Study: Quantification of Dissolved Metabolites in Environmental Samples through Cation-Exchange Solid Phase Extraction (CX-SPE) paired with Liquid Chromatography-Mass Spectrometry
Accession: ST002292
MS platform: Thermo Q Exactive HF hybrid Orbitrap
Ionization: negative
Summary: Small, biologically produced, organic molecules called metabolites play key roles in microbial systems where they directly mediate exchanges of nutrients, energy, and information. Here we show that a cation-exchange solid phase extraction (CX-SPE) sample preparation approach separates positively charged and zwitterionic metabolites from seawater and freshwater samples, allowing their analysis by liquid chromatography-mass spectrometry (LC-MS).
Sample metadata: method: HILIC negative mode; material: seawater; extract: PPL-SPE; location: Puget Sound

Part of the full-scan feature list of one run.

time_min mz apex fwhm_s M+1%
0.08 76.987 1.8e7 4 -
0.08 74.024 1.6e6 3 -
0.10 73.016 3.2e6 3 -
0.10 65.997 1.0e6 4 -
0.12 116.927 1.4e7 3 -
0.12 85.998 1.3e7 3 -
0.12 96.959 4.7e6 4 -
0.12 66.009 2.6e6 4 -
0.12 88.003 1.7e6 3 -
0.12 88.039 1.6e6 4 -
0.12 88.987 1.3e6 3 -
0.12 112.014 1.0e6 3 -
0.12 94.004 9.5e5 4 -
0.12 68.013 8.9e5 5 -
0.12 69.008 7.4e5 4 -
0.12 87.019 7.1e5 4 -
0.12 98.024 6.8e5 4 -
0.12 99.925 6.8e5 3 -
0.12 72.992 6.4e5 4 -
0.12 112.998 6.4e5 4 -
0.12 99.019 5.3e5 3 -
0.12 111.019 5.1e5 4 -
0.12 96.008 3.9e5 6 -
0.13 61.987 9.6e6 5 -
0.13 80.964 1.7e6 14 -
0.13 75.008 5.9e5 147 -
0.13 146.965 5.8e5 3 -
0.15 194.905 7.1e5 7 -
0.21 82.040 9.7e5 14 -
0.23 122.035 4.7e5 13 -
0.34 61.987 2.6e6 9 -
0.38 110.035 5.2e5 18 -
0.47 118.040 6.6e5 15 -
0.47 123.055 4.9e5 39 8
0.50 61.987 2.5e6 9 -
0.54 130.040 8.2e5 9 8
0.54 131.035 6.2e5 12 -
0.54 148.051 5.6e5 25 -
0.54 159.067 4.6e5 15 9
0.54 122.035 4.4e5 17 -
0.55 106.040 1.3e7 15 5
0.55 107.035 2.1e6 14 4
0.55 109.040 1.6e6 20 -
0.55 91.029 1.6e6 14 -
0.55 132.056 1.3e6 10 7
0.55 120.056 1.0e6 18 7
0.55 92.024 9.2e5 19 -
0.55 145.051 9.1e5 12 -
0.55 121.051 7.5e5 12 -
0.55 105.045 7.1e5 15 -
0.55 133.051 6.5e5 15 -
0.55 163.062 5.3e5 19 -
0.55 136.051 5.3e5 19 -
0.55 157.051 4.4e5 18 8
0.55 147.067 4.4e5 15 -
0.55 124.051 3.9e5 21 -
0.55 186.078 3.9e5 29 -
0.55 107.024 3.8e5 41 -
0.55 150.066 3.8e5 33 11
0.62 61.001 3.8e5 11 -
0.63 114.935 3.6e5 69 -
0.63 96.976 3.6e5 40 -
0.82 131.035 4.9e5 12 -
0.82 134.035 4.4e5 12 -
0.94 145.051 7.3e5 6 -
0.94 122.035 4.2e5 6 -
0.97 95.979 5.2e5 54 -
1.02 96.976 4.1e5 18 -
1.02 116.927 4.0e5 28 -
1.03 156.012 7.6e6 543 7
1.03 61.987 2.7e6 23 -
1.03 210.059 5.1e5 17 9
1.03 215.074 4.5e5 29 -
1.05 95.979 5.4e5 4 -
1.06 80.964 8.0e5 106 -
1.19 199.170 4.0e5 416 -
1.21 61.987 2.8e6 10 -
1.21 91.029 1.3e6 37 -
1.21 61.017 4.0e5 5 -
1.22 83.024 2.3e6 38 -
1.22 65.013 1.9e6 12 -
1.22 82.040 1.1e6 13 -
1.22 68.013 7.3e5 24 -
1.22 82.029 5.3e5 12 -
1.22 65.997 4.4e5 7 -
1.22 95.024 3.8e5 14 -
1.32 110.035 4.9e5 23 -
1.32 122.035 3.6e5 17 -
1.33 96.976 4.0e5 8 -
1.43 96.976 4.0e5 8 -
1.49 171.138 4.4e5 12 13
1.50 213.149 7.2e5 7 14
1.52 157.123 1.6e6 7 11
1.55 173.118 4.4e5 8 -
1.57 306.880 2.1e6 7 11
1.57 199.134 1.1e6 8 15
1.57 304.882 1.0e6 7 10
1.57 96.976 4.1e5 9 -
1.57 351.145 4.0e5 43 -
1.58 143.107 9.9e5 7 -
1.58 80.916 6.3e5 15 -
1.58 78.918 5.0e5 15 -
1.60 273.098 5.7e5 11 14
1.62 226.971 2.1e6 6 9
1.63 212.075 1.0e8 42 11
1.63 62.996 3.8e6 557 -
1.65 185.118 7.8e6 7 11
1.65 227.129 1.4e6 10 16
1.65 126.904 4.9e5 32 -
1.65 61.001 4.7e5 34 -
1.65 307.119 3.7e5 22 -
1.70 223.061 4.2e5 6 -
1.70 243.124 3.9e5 8 -
1.70 253.108 3.8e5 26 -
1.70 279.124 3.8e5 26 17
1.71 106.040 1.3e7 5 5
1.71 83.024 2.2e6 10 -
1.71 278.849 1.2e6 6 10
1.71 145.051 8.0e5 5 -
1.71 129.091 6.5e5 6 -
1.71 276.851 6.2e5 6 -
1.71 255.124 4.3e5 19 -
1.71 211.097 4.2e5 22 -
1.74 213.113 7.7e5 13 -
1.76 271.119 5.7e5 16 14
1.77 227.108 4.7e5 13 22
1.79 229.156 3.6e5 9 -
1.80 61.987 2.3e6 18 -
1.80 215.092 1.5e6 7 11
1.80 149.060 9.4e5 6 11
1.80 185.027 8.6e5 7 -
1.80 257.103 5.3e5 14 -
1.80 241.108 4.4e5 24 17
1.80 210.059 3.7e5 17 -
1.82 171.102 1.1e7 7 9
1.82 179.071 1.1e6 6 -
1.82 205.159 4.9e5 495 -
1.84 187.133 1.1e6 11 11
1.84 153.091 9.7e5 6 11
1.84 112.984 6.7e5 6 -
1.87 151.039 4.2e5 7 -
1.88 229.145 3.9e5 13 -
1.92 115.075 6.1e6 5 7
1.92 183.102 4.0e6 7 10
1.92 198.940 1.8e6 5 7
1.93 199.097 2.1e6 10 10
1.93 199.007 1.7e6 6 9
1.98 61.987 2.2e6 4 -
1.99 120.056 8.1e5 14 -
1.99 121.051 6.3e5 19 -
1.99 163.062 4.3e5 26 -
2.01 132.056 1.1e6 13 7
2.01 130.040 6.6e5 13 -
2.01 148.070 5.8e5 8 -
2.01 138.019 5.7e5 6 -
2.01 105.045 5.4e5 26 -
2.01 161.986 5.3e5 7 -
2.01 133.051 5.0e5 13 -
2.01 149.076 4.9e5 8 -
2.01 131.035 4.8e5 13 -
2.01 136.051 4.8e5 9 -
2.01 118.040 4.7e5 13 -
2.01 93.008 3.9e5 8 -
2.04 61.987 2.3e6 9 -
2.04 181.086 6.2e5 10 -
2.04 227.092 6.1e5 29 -
2.06 157.086 1.3e7 8 9
2.06 163.039 5.5e5 6 -
2.09 173.118 1.3e6 9 10
2.12 201.077 5.8e5 10 -
2.14 83.024 1.9e6 21 -
2.14 92.024 7.1e5 21 -
2.14 148.051 4.6e5 6 -
2.14 147.067 3.6e5 6 -
2.14 114.935 3.6e5 57 -
2.15 169.086 3.4e6 7 9
2.15 151.039 5.6e5 7 -
2.18 185.081 3.5e6 6 9
2.18 141.091 5.2e5 6 -
2.18 167.071 5.1e5 8 -
2.22 101.060 2.1e6 5 -
2.22 245.103 1.1e6 6 11
2.23 91.021 8.3e6 4 -
2.23 74.990 9.0e5 4 -
2.23 92.021 4.3e5 4 -
2.25 159.102 3.4e6 5 7
2.25 157.050 2.3e6 5 -
2.25 137.076 9.8e5 3 -
2.25 201.113 6.6e5 6 -
2.25 229.108 6.1e5 7 -
2.25 97.065 6.0e5 4 -
2.25 199.061 5.9e5 10 -
2.25 136.070 5.4e5 5 -
2.25 159.066 5.0e5 5 -
2.25 127.039 4.9e5 5 -
2.25 201.124 4.3e5 10 -
2.25 233.103 4.3e5 4 -
2.25 255.088 4.2e5 7 -
2.25 323.114 3.9e5 15 -
2.25 185.045 3.9e5 7 -
